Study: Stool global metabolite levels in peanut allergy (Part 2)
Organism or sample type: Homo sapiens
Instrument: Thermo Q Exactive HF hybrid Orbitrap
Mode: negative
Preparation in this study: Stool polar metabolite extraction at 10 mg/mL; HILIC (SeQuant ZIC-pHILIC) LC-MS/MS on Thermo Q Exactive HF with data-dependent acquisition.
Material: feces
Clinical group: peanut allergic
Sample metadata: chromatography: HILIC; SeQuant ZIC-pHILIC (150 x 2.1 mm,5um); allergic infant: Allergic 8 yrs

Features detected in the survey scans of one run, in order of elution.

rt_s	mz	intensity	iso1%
421	455.265	6.1e4	-
421	153.066	5.6e4	-
421	149.027	5.3e4	-
421	233.103	5.3e4	-
421	74.990	5.0e4	-
421	154.050	4.9e4	-
421	220.036	4.9e4	-
421	223.033	4.8e4	-
421	261.098	4.8e4	-
421	344.182	4.7e4	-
421	227.023	4.6e4	-
421	222.076	4.5e4	-
421	391.139	4.4e4	-
421	272.077	4.4e4	-
421	209.012	4.4e4	-
421	256.119	4.2e4	-
421	252.062	4.1e4	-
421	279.109	4.1e4	-
421	168.029	4.0e4	-
423	380.182	2.3e5	25
423	203.103	2.2e5	-
423	163.024	1.9e5	-
423	90.027	1.9e5	-
423	212.056	1.7e5	-
423	318.182	1.7e5	23
423	143.107	1.6e5	-
423	89.038	1.5e5	-
423	232.118	1.5e5	-
423	459.208	1.4e5	-
423	201.076	1.1e5	-
423	159.066	9.7e4	-
423	247.082	8.8e4	-
423	213.087	8.5e4	-
423	248.053	8.4e4	-
423	259.155	8.0e4	-
423	677.287	8.0e4	-
423	237.097	7.6e4	-
423	264.088	6.8e4	-
423	179.046	6.8e4	-
423	337.140	6.8e4	-
